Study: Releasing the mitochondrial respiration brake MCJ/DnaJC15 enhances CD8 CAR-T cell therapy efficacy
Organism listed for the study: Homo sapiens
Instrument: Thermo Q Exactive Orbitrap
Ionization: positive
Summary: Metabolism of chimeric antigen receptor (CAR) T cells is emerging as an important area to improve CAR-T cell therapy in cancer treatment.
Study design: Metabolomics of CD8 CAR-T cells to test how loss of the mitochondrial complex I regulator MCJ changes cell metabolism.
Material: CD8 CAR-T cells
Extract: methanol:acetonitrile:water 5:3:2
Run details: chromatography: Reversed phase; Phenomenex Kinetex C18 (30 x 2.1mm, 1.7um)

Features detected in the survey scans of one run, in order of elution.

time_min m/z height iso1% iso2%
0.56 193.123 4.4e4 - -
0.56 241.705 1.2e5 - -
0.56 95.085 6.3e4 - -
0.56 364.233 6.2e4 - -
0.56 127.112 5.5e4 - -
0.56 221.117 5.4e4 - -
0.56 149.096 4.9e4 - -
0.56 345.227 4.8e4 - -
0.57 397.080 1.2e5 - -
0.57 358.986 1.1e5 - -
0.57 294.191 8.1e4 - -
0.57 97.969 5.3e4 - -
0.58 123.040 9.3e4 - -
0.58 352.233 8.1e4 - -
0.58 122.547 6.7e4 - -
0.58 171.102 6.3e4 - -
0.58 271.916 5.9e4 - -
0.58 165.051 5.7e4 - -
0.58 111.080 5.5e4 - -
0.58 213.113 4.7e4 - -
0.58 307.111 1.0e5 - -
0.58 199.169 7.4e4 - -
0.58 165.091 6.9e4 - -
0.59 354.285 1.1e5 - -
0.59 186.149 8.2e4 - -
0.59 185.024 7.6e4 - -
0.59 185.115 7.0e4 - -
0.59 669.205 6.3e4 - -
0.59 302.196 5.8e4 - -
0.59 290.196 4.8e4 - -
0.59 267.159 3.0e4 - -
0.59 211.941 2.9e4 - -
0.59 110.009 2.6e4 - -
0.59 367.209 9.2e4 - -
0.59 207.159 7.2e4 - -
0.59 177.128 5.0e4 - -
0.60 259.017 1.1e5 - -
0.60 211.097 1.1e5 - -
0.60 201.991 1.0e5 - -
0.60 291.195 9.6e4 - -
0.60 111.039 8.4e4 - -
0.60 257.222 6.8e4 - -
0.60 179.107 5.6e4 - -
0.60 312.943 5.5e4 - -
0.60 390.285 5.1e4 - -
0.60 215.127 3.9e4 - -
0.60 240.181 2.6e4 - -
0.60 169.046 2.6e4 - -
0.60 272.186 2.6e4 - -
0.60 295.152 2.5e4 - -
0.61 97.991 1.2e5 - -
0.61 155.991 1.1e5 - -
0.61 279.180 1.1e5 - -
0.61 268.063 1.1e5 - -
0.61 327.217 6.5e4 - -
0.61 127.967 6.3e4 - -
0.61 550.162 5.9e4 - -
0.61 94.045 5.6e4 - -
0.61 161.096 5.4e4 - -
0.61 195.006 5.1e4 - -
0.61 318.887 5.1e4 - -
0.61 211.988 5.0e4 - -
0.61 324.238 5.0e4 - -
0.61 164.067 4.7e4 - -
0.61 227.011 4.4e4 - -
0.61 165.128 4.3e4 - -
0.61 209.946 4.0e4 - -
0.61 348.238 3.9e4 - -
0.61 253.143 3.9e4 - -
0.61 192.062 3.8e4 - -
0.61 413.266 3.6e4 - -
0.61 193.974 3.6e4 - -
0.61 253.972 3.5e4 - -
0.61 147.117 3.4e4 - -
0.61 180.045 3.3e4 - -
0.61 224.996 3.3e4 - -
0.61 129.959 3.1e4 - -
0.61 190.967 3.1e4 - -
0.61 97.040 2.9e4 - -
0.61 261.917 2.9e4 - -
0.61 134.060 2.8e4 - -
0.61 235.960 2.8e4 - -
0.61 155.987 2.7e4 - -
0.61 251.127 2.6e4 - -
0.61 300.920 2.6e4 - -
0.61 174.149 2.3e4 - -
0.61 299.162 7.4e4 - -
0.61 181.122 6.5e4 - -
0.61 167.999 5.7e4 - -
0.61 318.228 5.4e4 - -
0.61 167.982 5.3e4 - -
0.61 346.222 5.2e4 - -
0.61 228.232 3.7e4 - -
0.61 222.017 3.5e4 - -
0.61 173.960 3.4e4 - -
0.61 330.227 3.4e4 - -
0.61 392.265 3.2e4 - -
0.61 234.928 3.1e4 - -
0.61 206.190 3.1e4 - -
0.61 241.143 3.1e4 - -
0.61 121.101 2.9e4 - -
0.61 223.133 2.8e4 - -
0.61 124.076 2.7e4 - -
0.61 238.027 2.6e4 - -
0.61 239.149 2.5e4 - -
0.61 388.233 2.5e4 - -
0.61 342.931 2.2e4 - -
0.61 97.514 2.1e4 - -
0.61 162.076 2.0e4 - -
0.61 137.071 2.0e4 - -
0.62 687.215 1.3e5 35 -
0.62 287.889 8.8e4 - -
0.62 101.060 7.9e4 - -
0.62 199.133 4.5e4 - -
0.62 374.254 3.6e4 - -
0.62 159.117 3.2e4 - -
0.62 482.295 3.0e4 - -
0.62 302.232 2.9e4 - -
0.62 236.957 2.7e4 - -
0.62 114.964 2.6e4 - -
0.62 327.179 2.2e4 - -
0.62 390.249 7.1e4 - -
0.62 334.223 5.1e4 - -
0.62 464.284 5.0e4 - -
0.62 237.149 4.5e4 - -
0.62 227.201 3.6e4 - -
0.62 109.076 3.5e4 - -
0.62 300.217 2.7e4 - -
0.63 209.154 1.1e5 - -
0.63 362.217 7.8e4 - -
0.63 236.163 6.4e4 - -
0.63 197.154 5.7e4 - -
0.63 179.143 4.7e4 - -
0.63 133.101 4.2e4 - -
0.63 144.138 3.9e4 - -
0.63 123.117 3.7e4 - -
0.63 436.254 3.7e4 - -
0.63 372.238 2.4e4 - -
0.64 195.138 1.1e5 - -
0.64 258.206 8.1e4 - -
0.64 438.270 5.9e4 - -
0.64 331.915 5.5e4 - -
0.64 199.001 5.2e4 - -
0.64 211.004 4.9e4 - -
0.64 404.264 4.1e4 - -
0.64 178.123 3.8e4 - -
0.64 164.107 3.7e4 - -
0.64 288.217 3.1e4 - -
0.64 126.955 3.0e4 - -
0.64 344.243 2.6e4 - -
0.64 224.128 2.5e4 - -
0.64 277.216 1.4e5 - -
0.64 364.233 7.2e4 - -
0.64 211.133 6.6e4 - -
0.64 180.138 4.7e4 - -
0.64 254.248 4.0e4 - -
0.64 804.575 2.7e4 - -
0.64 205.123 2.4e4 - -
0.65 213.147 1.2e5 - -
0.65 405.285 7.1e4 - -
0.65 408.260 7.0e4 - -
0.65 210.185 5.7e4 - -
0.65 762.528 5.4e4 - -
0.65 889.579 5.2e4 59 -
0.65 316.248 3.2e4 - -
0.65 253.180 2.7e4 - -
0.65 844.479 2.5e4 - -
0.66 214.253 1.3e5 - -
0.66 432.311 1.1e5 - -
0.66 906.606 9.1e4 - -
0.66 254.212 9.1e4 - -
0.66 109.022 8.3e4 - -
0.66 272.222 6.9e4 - -
0.66 242.284 5.2e4 - -
0.66 199.181 3.7e4 - -
0.66 149.133 3.3e4 - -
0.66 818.589 3.2e4 - -
0.66 815.563 2.9e4 - -
0.66 462.306 2.7e4 - -
0.66 865.580 2.6e4 - -
0.66 175.954 2.2e4 - -
0.66 186.981 9.8e4 - -
0.66 183.010 9.1e4 - -
0.66 195.994 8.1e4 - -
0.66 816.575 7.8e4 - -
0.66 226.012 7.0e4 - -
0.66 450.321 6.7e4 - -
0.66 788.544 6.6e4 - -
0.66 429.191 6.4e4 - -
0.66 165.983 6.3e4 - -
0.66 223.169 6.0e4 - -
0.66 157.006 5.8e4 - -
0.66 172.976 5.4e4 - -
0.66 180.022 5.4e4 - -
0.66 420.260 5.0e4 - -
0.66 294.243 3.6e4 - -
0.66 156.991 3.4e4 - -
0.66 269.211 3.4e4 - -
0.66 366.249 3.3e4 - -
0.66 221.154 3.1e4 - -
